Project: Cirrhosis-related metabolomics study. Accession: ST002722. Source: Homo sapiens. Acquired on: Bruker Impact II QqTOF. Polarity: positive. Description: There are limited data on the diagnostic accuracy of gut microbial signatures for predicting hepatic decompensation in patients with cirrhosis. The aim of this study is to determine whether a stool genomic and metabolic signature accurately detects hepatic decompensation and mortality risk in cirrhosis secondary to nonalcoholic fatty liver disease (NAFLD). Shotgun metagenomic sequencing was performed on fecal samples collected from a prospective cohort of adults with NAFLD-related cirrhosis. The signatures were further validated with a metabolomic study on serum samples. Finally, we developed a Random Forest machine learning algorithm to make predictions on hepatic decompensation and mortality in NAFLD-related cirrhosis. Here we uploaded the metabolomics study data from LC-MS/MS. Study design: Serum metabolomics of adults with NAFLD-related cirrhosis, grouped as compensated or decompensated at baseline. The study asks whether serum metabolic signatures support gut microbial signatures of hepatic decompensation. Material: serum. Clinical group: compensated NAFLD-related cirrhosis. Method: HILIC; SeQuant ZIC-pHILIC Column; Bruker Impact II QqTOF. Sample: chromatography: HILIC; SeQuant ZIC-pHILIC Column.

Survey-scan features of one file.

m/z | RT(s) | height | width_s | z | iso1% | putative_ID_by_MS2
521.419 | 122 | 3.4e3 | 35 | - | - |
539.431 | 122 | 3.4e3 | 32 | - | - |
813.570 | 122 | 3.4e3 | 35 | 2 | 79 |
631.775 | 122 | 3.4e3 | 17 | 3 | 92 |
494.344 | 122 | 3.4e3 | 21 | - | - |
621.771 | 122 | 3.2e3 | 18 | 3 | 87 |
665.796 | 122 | 3.2e3 | 18 | 3 | 111 |
655.793 | 122 | 3.2e3 | 12 | - | - |
923.642 | 122 | 3.1e3 | 23 | - | - |
617.100 | 122 | 3.1e3 | 18 | - | - |
901.622 | 122 | 3.0e3 | 18 | - | - |
641.449 | 122 | 3.0e3 | 15 | 3 | 128 |
637.109 | 122 | 3.0e3 | 18 | 3 | 100 |
602.758 | 122 | 2.9e3 | 15 | - | - |
598.417 | 122 | 2.9e3 | 18 | - | - |
968.665 | 122 | 2.9e3 | 17 | - | - |
538.373 | 122 | 2.8e3 | 21 | - | - |
916.629 | 122 | 2.8e3 | 15 | - | - |
917.632 | 122 | 2.7e3 | 12 | - | - |
539.714 | 122 | 2.6e3 | 12 | - | - |
648.452 | 125 | 1.0e4 | 21 | 1 | 34 |
560.398 | 125 | 1.0e4 | 21 | 1 | 29 |
516.370 | 125 | 8.7e3 | 21 | 1 | 33 |
692.479 | 125 | 8.7e3 | 21 | 1 | 48 |
472.344 | 125 | 8.2e3 | 21 | - | - | C22H50NO9+
736.506 | 125 | 6.9e3 | 23 | 1 | 47 |
794.547 | 125 | 6.0e3 | 21 | 1 | 47 |
428.320 | 125 | 5.1e3 | 18 | - | - |
828.576 | 125 | 4.8e3 | 26 | 2 | 94 |
758.522 | 125 | 4.3e3 | 29 | - | - |
838.574 | 125 | 4.2e3 | 23 | 1 | 54 |
578.405 | 125 | 3.8e3 | 17 | - | - |
661.127 | 125 | 3.7e3 | 18 | - | - |
605.428 | 125 | 3.6e3 | 15 | - | - |
690.810 | 125 | 3.5e3 | 21 | - | - |
303.232 | 125 | 3.5e3 | 18 | - | - |
707.496 | 125 | 3.5e3 | 35 | - | - |
656.456 | 125 | 3.4e3 | 23 | - | - |
787.545 | 125 | 3.4e3 | 23 | - | - |
617.763 | 125 | 3.4e3 | 15 | - | - |
627.101 | 125 | 3.4e3 | 18 | 3 | 101 |
675.801 | 125 | 3.4e3 | 26 | 3 | 77 |
646.785 | 125 | 3.4e3 | 15 | - | - |
593.082 | 125 | 3.4e3 | 15 | 3 | 93 |
709.826 | 125 | 3.2e3 | 21 | - | - |
882.602 | 125 | 3.2e3 | 26 | - | - |
695.151 | 125 | 3.2e3 | 15 | 3 | 118 |
699.821 | 125 | 3.1e3 | 15 | 3 | 95 |
651.122 | 125 | 3.1e3 | 17 | 3 | 112 |
902.618 | 125 | 3.1e3 | 12 | - | - |
608.090 | 125 | 3.0e3 | 15 | 3 | 85 |
685.143 | 125 | 3.0e3 | 12 | 3 | 140 |
585.268 | 125 | 2.9e3 | 12 | - | - |
729.171 | 125 | 2.9e3 | 18 | 3 | 150 |
704.825 | 125 | 2.9e3 | 15 | 3 | 104 |
670.800 | 125 | 2.6e3 | 12 | 3 | 123 |
896.615 | 125 | 2.6e3 | 21 | - | - |
502.357 | 128 | 1.3e4 | 21 | - | - | C23H52NO10+
458.332 | 128 | 1.2e4 | 21 | 1 | 31 |
546.383 | 128 | 1.0e4 | 21 | 1 | 33 | C25H56NO11+
590.410 | 128 | 1.0e4 | 21 | 1 | 35 | C27H60NO12+
634.436 | 128 | 8.7e3 | 21 | 1 | 42 |
414.305 | 128 | 8.4e3 | 18 | - | - |
279.232 | 128 | 6.5e3 | 26 | - | - |
678.462 | 128 | 6.4e3 | 15 | 1 | 45 |
370.279 | 128 | 5.3e3 | 18 | - | - |
780.537 | 128 | 4.8e3 | 32 | 1 | 50 |
824.566 | 128 | 4.2e3 | 24 | - | - |
714.492 | 128 | 3.9e3 | 23 | - | - |
809.562 | 128 | 3.7e3 | 41 | - | - |
743.848 | 128 | 3.5e3 | 23 | 3 | 76 |
487.336 | 128 | 3.1e3 | 18 | - | - |
739.176 | 128 | 2.9e3 | 21 | 3 | 100 |
826.568 | 128 | 2.7e3 | 35 | - | - |
767.866 | 128 | 2.7e3 | 12 | 3 | 95 |
462.306 | 131 | 2.2e4 | 21 | 1 | 29 | C23H44NO8+
444.316 | 131 | 1.7e4 | 18 | 1 | 23 |
445.280 | 131 | 1.5e4 | 23 | 1 | 30 |
309.228 | 131 | 8.5e3 | 15 | - | - |
620.422 | 131 | 5.9e3 | 18 | 1 | 40 | C28H62NO13+
722.497 | 131 | 4.7e3 | 35 | 1 | 61 |
219.121 | 131 | 4.5e3 | 15 | - | - |
431.265 | 131 | 4.2e3 | 21 | - | - |
766.531 | 131 | 3.7e3 | 38 | 1 | 63 |
788.548 | 131 | 3.6e3 | 38 | - | - |
802.558 | 131 | 2.9e3 | 35 | - | - |
816.563 | 131 | 2.8e3 | 26 | - | - |
752.516 | 131 | 2.7e3 | 38 | - | - |
719.831 | 131 | 2.7e3 | 23 | - | - |
251.185 | 133 | 1.9e4 | 18 | - | - |
400.291 | 133 | 1.6e4 | 18 | 1 | 24 |
488.342 | 133 | 1.5e4 | 18 | 1 | 26 |
434.275 | 133 | 1.4e4 | 24 | 1 | 32 |
532.368 | 133 | 1.1e4 | 18 | 1 | 29 | C24H54NO11+
356.265 | 133 | 1.0e4 | 18 | - | - |
228.195 | 133 | 9.2e3 | 23 | - | - |
576.394 | 133 | 7.6e3 | 18 | 1 | 37 | C26H58NO12+
295.213 | 133 | 7.1e3 | 12 | - | - |
417.248 | 133 | 6.5e3 | 21 | 1 | 32 |
339.239 | 133 | 5.4e3 | 15 | - | - |
448.291 | 133 | 4.6e3 | 18 | - | - |
500.345 | 133 | 4.3e3 | 15 | - | - |
708.484 | 133 | 3.5e3 | 21 | - | - |
710.490 | 133 | 3.3e3 | 32 | - | - |
255.159 | 133 | 3.0e3 | 18 | - | - |
797.553 | 133 | 2.9e3 | 32 | - | - |
386.276 | 136 | 1.7e4 | 18 | 1 | 22 | C17H40NO8+
325.219 | 136 | 1.5e4 | 18 | 1 | 24 |
430.301 | 136 | 1.4e4 | 18 | 1 | 22 |
342.249 | 136 | 1.4e4 | 15 | 1 | 21 |
474.327 | 136 | 1.0e4 | 18 | 1 | 28 |
518.353 | 136 | 6.5e3 | 21 | - | - |
317.212 | 136 | 4.8e3 | 24 | - | - |
562.379 | 136 | 4.2e3 | 18 | - | - |
298.223 | 136 | 3.8e3 | 15 | - | - | C13H32NO6+
715.496 | 136 | 3.7e3 | 38 | - | - |
817.568 | 136 | 3.4e3 | 29 | - | - |
606.408 | 136 | 3.2e3 | 15 | - | - |
343.227 | 136 | 3.0e3 | 21 | - | - |
657.459 | 136 | 2.7e3 | 35 | - | - |
281.196 | 139 | 1.6e4 | 15 | - | - | C13H29O6+
237.169 | 139 | 1.2e4 | 18 | - | - |
420.260 | 139 | 1.1e4 | 21 | 1 | 26 |
403.233 | 139 | 9.6e3 | 21 | - | - |
337.238 | 139 | 6.8e3 | 21 | - | - |
359.222 | 139 | 4.9e3 | 23 | - | - | C22H31O4+
442.301 | 139 | 4.1e3 | 15 | - | - |
730.506 | 139 | 3.3e3 | 24 | - | - |
759.528 | 139 | 3.3e3 | 47 | - | - |
701.490 | 139 | 2.9e3 | 44 | - | - |
155.105 | 139 | 2.8e3 | 26 | - | - |
389.218 | 142 | 1.4e4 | 18 | 1 | 22 |
406.244 | 142 | 1.3e4 | 18 | 1 | 25 |
372.260 | 142 | 1.1e4 | 21 | 1 | 21 | C16H38NO8+
335.222 | 142 | 1.1e4 | 24 | 1 | 23 | C20H31O4+
416.285 | 142 | 7.7e3 | 18 | - | - |
574.382 | 142 | 6.4e3 | 12 | 1 | 33 |
618.410 | 142 | 6.2e3 | 18 | 1 | 32 |
301.216 | 142 | 5.7e3 | 18 | - | - |
530.355 | 142 | 5.6e3 | 15 | - | - | C24H52NO11+
460.311 | 142 | 5.4e3 | 18 | - | - |
662.434 | 142 | 4.8e3 | 12 | - | - |
486.328 | 142 | 4.7e3 | 15 | - | - |
686.477 | 142 | 3.3e3 | 41 | - | - |
504.338 | 142 | 3.2e3 | 15 | - | - |
672.469 | 142 | 2.7e3 | 41 | - | - |
267.180 | 145 | 1.9e4 | 15 | 1 | 17 |
328.234 | 145 | 1.2e4 | 18 | 1 | 24 |
193.142 | 145 | 1.1e4 | 15 | - | - |
247.154 | 145 | 1.1e4 | 15 | - | - |
229.142 | 145 | 8.1e3 | 21 | - | - |
311.207 | 145 | 6.3e3 | 18 | - | - | C14H31O7+
284.207 | 145 | 6.1e3 | 15 | - | - | C12H30NO6+
446.186 | 145 | 5.9e3 | 21 | - | - | C21H28N5O4S+
227.127 | 145 | 4.8e3 | 18 | - | - |
257.174 | 145 | 4.7e3 | 24 | - | - |
547.219 | 145 | 4.2e3 | 27 | - | - |
319.227 | 145 | 3.6e3 | 24 | - | - |
117.090 | 145 | 3.0e3 | 27 | - | - |
223.153 | 148 | 1.7e4 | 18 | - | - | C10H23O5+
231.101 | 148 | 1.4e4 | 12 | - | - | C14H15O3+
392.229 | 148 | 9.0e3 | 15 | - | - |
516.339 | 148 | 7.1e3 | 15 | - | - | C23H50NO11+
375.204 | 148 | 6.9e3 | 12 | - | - |
472.313 | 148 | 6.8e3 | 18 | - | - | C21H46NO10+
560.365 | 148 | 5.6e3 | 15 | - | - |
428.286 | 148 | 5.4e3 | 18 | - | - |
604.393 | 148 | 5.2e3 | 15 | - | - | C27H58NO13+
172.132 | 148 | 3.8e3 | 18 | - | - |
692.446 | 148 | 3.6e3 | 15 | - | - |
384.260 | 148 | 3.1e3 | 12 | - | - |
333.206 | 148 | 2.7e3 | 18 | - | - |
736.472 | 148 | 2.6e3 | 15 | - | - |
233.138 | 151 | 2.1e4 | 15 | - | - | C11H21O5+
215.127 | 151 | 9.5e3 | 15 | - | - |
458.296 | 151 | 7.3e3 | 15 | - | - |
502.323 | 151 | 6.1e3 | 12 | - | - | C22H48NO11+
361.186 | 151 | 6.0e3 | 12 | - | - |
378.213 | 151 | 5.9e3 | 12 | - | - |
461.275 | 151 | 5.5e3 | 15 | - | - |
546.350 | 151 | 5.3e3 | 12 | - | - | C24H52NO12+
358.244 | 151 | 4.8e3 | 15 | - | - |
590.378 | 151 | 4.4e3 | 15 | - | - | C26H56NO13+
370.245 | 151 | 4.2e3 | 12 | - | - |
402.270 | 151 | 2.9e3 | 12 | - | - |
634.402 | 151 | 2.8e3 | 15 | - | - |
213.111 | 151 | 2.7e3 | 24 | - | - |
414.270 | 154 | 7.6e3 | 12 | - | - | C18H40NO9+
314.217 | 154 | 5.5e3 | 18 | - | - | C13H32NO7+
230.084 | 154 | 4.0e3 | 21 | - | - |
297.191 | 154 | 3.6e3 | 18 | - | - |
195.086 | 157 | 2.4e4 | 18 | - | - |
253.164 | 157 | 1.2e4 | 18 | - | - | C11H25O6+
400.254 | 157 | 7.5e3 | 12 | - | - |
444.281 | 157 | 5.7e3 | 15 | - | - |
356.228 | 157 | 5.4e3 | 15 | - | - | C15H34NO8+
665.245 | 157 | 5.3e3 | 29 | 1 | 42 |
216.159 | 157 | 5.3e3 | 15 | - | - | C11H22NO3+
204.122 | 157 | 5.2e3 | 15 | - | - | C9H18NO4+
488.307 | 157 | 4.4e3 | 12 | - | - | C21H46NO11+
422.239 | 157 | 4.2e3 | 15 | - | - |
532.335 | 157 | 3.9e3 | 12 | - | - | C23H50NO12+
157.085 | 157 | 3.8e3 | 15 | - | - |
432.280 | 157 | 3.6e3 | 18 | - | - |
476.305 | 157 | 3.3e3 | 15 | - | - |
904.592 | 157 | 3.2e3 | 41 | 1 | 68 |
270.191 | 157 | 2.9e3 | 15 | - | - |
139.074 | 157 | 2.9e3 | 18 | - | - |
209.137 | 160 | 1.9e4 | 15 | - | - |
179.126 | 160 | 8.2e3 | 15 | - | - |
388.254 | 160 | 5.2e3 | 18 | - | - |
201.111 | 160 | 5.1e3 | 21 | - | - | C10H17O4+
295.175 | 160 | 3.4e3 | 15 | - | - |
430.265 | 160 | 3.3e3 | 12 | - | - |
251.145 | 160 | 3.2e3 | 12 | - | - |
362.117 | 163 | 4.3e4 | 30 | 1 | 21 | C17H19N3O4S [M+H]+
344.228 | 163 | 1.1e4 | 18 | 1 | 20 | C14H30O8 [M+NH4]+
219.122 | 163 | 6.7e3 | 12 | - | - | C10H19O5+
386.239 | 163 | 3.8e3 | 15 | - | - |
173.116 | 163 | 3.3e3 | 38 | - | - |
342.213 | 163 | 3.2e3 | 18 | - | - | C14H32NO8+
300.202 | 166 | 1.1e4 | 18 | 1 | 17 | C12H26O7 [M+NH4]+
283.175 | 166 | 1.0e4 | 15 | - | - |
226.179 | 166 | 7.3e3 | 15 | - | - |
244.190 | 166 | 6.7e3 | 15 | - | - | C13H26NO3+
239.148 | 169 | 3.3e4 | 15 | 1 | 14 |
375.216 | 169 | 4.8e3 | 26 | 1 | 24 |
205.106 | 169 | 4.6e3 | 12 | - | - | C9H17O5+
169.085 | 169 | 3.9e3 | 30 | - | - | C9H13O3+
396.275 | 169 | 3.9e3 | 15 | - | - |
281.159 | 169 | 2.8e3 | 15 | - | - |
187.095 | 172 | 1.5e4 | 30 | 1 | 14 |
256.175 | 172 | 6.2e3 | 18 | - | - | C10H22O6 [M+NH4]+
339.197 | 172 | 2.7e3 | 35 | - | - |
273.169 | 175 | 4.1e3 | 12 | - | - |
185.116 | 175 | 3.1e3 | 21 | - | - |
195.121 | 178 | 1.8e5 | 15 | 1 | 9 |
165.110 | 178 | 1.1e4 | 15 | - | - |
378.112 | 178 | 9.1e3 | 23 | 1 | 25 |
212.148 | 178 | 7.7e3 | 12 | - | - |
133.085 | 178 | 7.4e3 | 15 | - | - |
89.060 | 178 | 6.5e3 | 15 | - | - |
202.143 | 178 | 4.5e3 | 20 | - | - |
301.119 | 178 | 3.0e3 | 23 | - | - |
177.111 | 178 | 3.0e3 | 18 | - | - |
353.232 | 178 | 2.6e3 | 26 | - | - |
184.132 | 181 | 4.7e3 | 15 | - | - |
388.269 | 181 | 3.1e3 | 20 | 1 | 34 |
333.206 | 181 | 2.8e3 | 21 | - | - |
114.091 | 184 | 2.3e4 | 15 | 1 | 8 |
351.217 | 184 | 9.3e3 | 21 | 1 | 25 |
315.196 | 184 | 7.8e3 | 18 | 1 | 25 | C20H27O3+
827.546 | 186 | 2.8e3 | 29 | 1 | 72 |
171.100 | 189 | 5.5e3 | 23 | - | - |
410.326 | 189 | 3.6e3 | 32 | 1 | 32 |
114.066 | 189 | 3.0e3 | 118 | - | - |
803.555 | 189 | 3.0e3 | 91 | 1 | 61 |
192.104 | 192 | 4.6e3 | 15 | - | - |
128.106 | 192 | 3.7e3 | 15 | - | - |
151.095 | 204 | 6.6e4 | 12 | 1 | 7 |
126.091 | 204 | 1.1e4 | 15 | - | - | C7H12NO+
89.060 | 204 | 7.3e3 | 12 | - | - |
168.122 | 204 | 6.7e3 | 12 | - | - |
143.117 | 204 | 3.0e3 | 18 | - | - |
185.127 | 207 | 1.1e5 | 15 | 1 | 12 |
125.107 | 207 | 5.2e3 | 18 | - | - |
791.388 | 207 | 3.4e3 | 35 | 1 | 55 |
333.144 | 210 | 4.8e4 | 29 | 1 | 25 | C17H21N2O5+
743.387 | 210 | 6.9e3 | 35 | 1 | 53 |
769.402 | 210 | 5.6e3 | 26 | 1 | 37 |
581.239 | 210 | 4.3e3 | 56 | - | - |
238.089 | 213 | 2.6e4 | 26 | 1 | 16 |
100.076 | 213 | 9.4e3 | 15 | - | - |
767.388 | 213 | 7.3e3 | 32 | 1 | 54 |
178.088 | 213 | 6.3e3 | 18 | - | - |
583.255 | 216 | 1.2e4 | 56 | 1 | 42 |
86.060 | 216 | 2.7e3 | 12 | - | - |
153.090 | 222 | 3.3e3 | 56 | - | - |
111.055 | 222 | 2.8e3 | 32 | - | - |
476.277 | 222 | 2.7e3 | 53 | 1 | 31 |
452.277 | 227 | 5.3e3 | 94 | 1 | 29 |
232.154 | 227 | 3.0e3 | 41 | - | - |
437.266 | 227 | 2.8e3 | 97 | - | - |
435.251 | 230 | 5.4e3 | 97 | - | - |
411.251 | 230 | 3.5e3 | 97 | - | - |
459.251 | 230 | 2.6e3 | 103 | - | - |
393.240 | 233 | 5.4e3 | 56 | - | - | C19H38O6P+
428.277 | 233 | 3.9e3 | 83 | 1 | 35 |
582.246 | 236 | 4.4e3 | 62 | - | - |
417.241 | 236 | 3.1e3 | 53 | - | - |
416.316 | 236 | 2.9e3 | 21 | - | - | C26H42NO3+
164.072 | 239 | 3.4e3 | 15 | - | - |
181.071 | 242 | 6.6e4 | 18 | 1 | 11 | C7H9N4O2+
118.086 | 242 | 9.6e3 | 12 | - | - |
100.076 | 242 | 8.0e3 | 15 | - | - |
591.315 | 242 | 5.9e3 | 18 | 1 | 33 |
617.329 | 242 | 3.3e3 | 18 | - | - |
615.315 | 245 | 5.5e3 | 15 | 1 | 40 |
362.117 | 245 | 4.5e3 | 24 | - | - |
639.314 | 245 | 2.6e3 | 15 | - | - |
258.149 | 251 | 5.4e3 | 18 | - | - |
133.051 | 251 | 2.7e3 | 27 | - | - |
134.059 | 254 | 3.4e4 | 18 | - | - |
151.085 | 254 | 7.9e3 | 21 | - | - |
450.322 | 254 | 6.4e3 | 24 | - | - |
526.265 | 254 | 5.5e3 | 21 | 1 | 33 | C26H40NO10+
243.134 | 254 | 4.4e3 | 15 | - | - |
155.080 | 257 | 1.3e4 | 18 | 1 | 12 |
346.122 | 257 | 1.2e4 | 18 | 1 | 29 |
198.057 | 257 | 1.0e4 | 18 | - | - |
758.568 | 257 | 5.7e3 | 21 | 1 | 54 | C42H80NO8P [M+H]+
128.070 | 257 | 5.2e3 | 21 | - | - |
237.133 | 257 | 2.9e3 | 18 | - | - |
703.574 | 260 | 1.4e4 | 12 | 1 | 48 |
675.544 | 260 | 5.3e3 | 9 | - | - |
701.562 | 260 | 4.0e3 | 12 | - | - |
524.371 | 263 | 3.4e5 | 18 | 1 | 31 | C26H55NO7P+
544.340 | 263 | 1.1e4 | 18 | 1 | 50 | C28H51NO7P+
546.354 | 263 | 8.5e3 | 12 | - | - | C26H54NNaO7P+
150.057 | 263 | 2.8e3 | 38 | - | - |
522.355 | 266 | 1.1e5 | 21 | 1 | 31 |
520.340 | 266 | 3.4e4 | 21 | 1 | 37 | C26H50NO7P [M+H]+
510.355 | 266 | 1.4e4 | 21 | 1 | 31 |
480.345 | 266 | 8.3e3 | 18 | 1 | 30 | C24H51NO6P+
1003.704 | 266 | 5.0e3 | 15 | - | - |
975.676 | 266 | 4.3e3 | 12 | 1 | 60 |
496.340 | 269 | 1.0e6 | 26 | 1 | 29 | C24H51NO7P+
991.672 | 269 | 2.1e5 | 21 | 1 | 66 |
508.376 | 269 | 7.1e3 | 41 | - | - |
989.657 | 269 | 5.8e3 | 20 | 1 | 58 |
494.324 | 272 | 1.2e4 | 35 | 1 | 38 |
482.325 | 272 | 5.8e3 | 44 | 1 | 37 |
496.299 | 272 | 3.9e3 | 23 | - | - |
123.055 | 278 | 2.7e3 | 26 | - | - |
130.064 | 284 | 1.2e4 | 20 | 1 | 16 | C9H8N+
176.069 | 284 | 1.0e4 | 20 | 1 | 13 |
642.154 | 289 | 6.1e3 | 35 | 1 | 59 |
906.583 | 289 | 5.0e3 | 56 | - | - |
206.138 | 289 | 3.1e3 | 32 | - | - |
185.080 | 289 | 3.1e3 | 17 | - | - |
583.255 | 292 | 6.9e3 | 44 | 1 | 46 |
189.111 | 292 | 6.9e3 | 35 | - | - |
171.100 | 292 | 5.2e3 | 32 | - | - |
203.090 | 292 | 4.0e3 | 20 | - | - |
100.076 | 298 | 4.3e3 | 59 | - | - |
223.117 | 298 | 3.7e3 | 20 | - | - |
930.584 | 301 | 4.3e3 | 53 | 1 | 62 |
160.096 | 301 | 3.3e3 | 20 | - | - |
526.265 | 304 | 4.7e3 | 26 | 1 | 35 |
153.065 | 307 | 4.9e3 | 50 | - | - |
539.112 | 313 | 6.2e3 | 32 | 1 | 38 |
546.255 | 316 | 3.6e3 | 18 | 1 | 38 |
180.064 | 319 | 3.6e4 | 15 | 1 | 11 |
105.034 | 319 | 2.2e4 | 15 | 1 | 6 |
155.106 | 319 | 3.8e3 | 29 | - | - |
209.047 | 319 | 3.2e3 | 12 | - | - |
173.116 | 319 | 3.0e3 | 29 | - | - |
450.321 | 322 | 1.1e4 | 18 | 1 | 41 | C26H44NO5+
945.655 | 322 | 9.0e3 | 21 | 1 | 82 |
796.450 | 322 | 3.6e3 | 21 | 1 | 50 |
191.127 | 322 | 2.9e3 | 21 | - | - |
301.118 | 325 | 3.7e3 | 18 | - | - |
376.097 | 325 | 3.6e3 | 15 | - | - |
243.133 | 328 | 3.7e4 | 15 | 1 | 15 |
346.122 | 328 | 1.2e4 | 21 | 1 | 22 |
319.130 | 328 | 3.2e3 | 18 | - | - | C16H19N2O5+
198.057 | 330 | 9.5e3 | 21 | - | - |
758.568 | 330 | 8.5e3 | 21 | 1 | 49 | C42H80NO8P [M+H]+
151.098 | 330 | 3.7e3 | 21 | - | - |
209.101 | 330 | 3.7e3 | 12 | - | - |
155.080 | 330 | 3.3e3 | 18 | - | - |
786.601 | 330 | 2.8e3 | 27 | 1 | 52 |
703.575 | 333 | 1.1e4 | 15 | 1 | 53 |
214.089 | 333 | 6.0e3 | 33 | - | - | C10H16NO2S+
675.546 | 333 | 4.0e3 | 12 | - | - |
568.341 | 333 | 3.9e3 | 47 | - | - |
701.562 | 333 | 3.2e3 | 12 | - | - |
265.118 | 337 | 5.6e4 | 12 | 1 | 17 | C13H16N2O4 [M+H]+
130.049 | 337 | 9.2e3 | 15 | - | - |
1003.704 | 337 | 5.4e3 | 18 | 1 | 65 |
480.345 | 337 | 5.3e3 | 77 | 1 | 30 | C24H51NO6P+
546.355 | 337 | 3.8e3 | 89 | 1 | 41 | C26H54NNaO7P+
496.340 | 340 | 1.1e6 | 58 | 1 | 32 | C24H51NO7P+
991.672 | 340 | 2.7e5 | 15 | 1 | 60 |
524.372 | 340 | 1.8e5 | 91 | 1 | 31 | C26H55NO7P+
522.356 | 340 | 6.7e4 | 77 | 1 | 33 |
520.340 | 340 | 2.7e4 | 64 | 1 | 38 |
482.361 | 340 | 1.7e4 | 91 | 1 | 32 |
494.325 | 340 | 1.3e4 | 58 | 1 | 38 |
510.356 | 340 | 1.1e4 | 89 | - | - |
508.377 | 340 | 8.7e3 | 94 | 1 | 35 |
989.658 | 340 | 7.9e3 | 15 | 1 | 70 |
544.340 | 340 | 6.0e3 | 41 | - | - |
482.325 | 343 | 1.9e4 | 26 | 1 | 39 |
468.309 | 343 | 1.5e4 | 41 | 1 | 33 | C22H47NO7P+
977.661 | 343 | 1.2e4 | 18 | 1 | 64 |
949.626 | 343 | 8.2e3 | 12 | 1 | 69 |
961.649 | 343 | 7.1e3 | 12 | 1 | 76 |
536.335 | 343 | 3.9e3 | 15 | 1 | 31 |
438.298 | 343 | 3.8e3 | 12 | - | - | C21H44NO6P [M+H]+
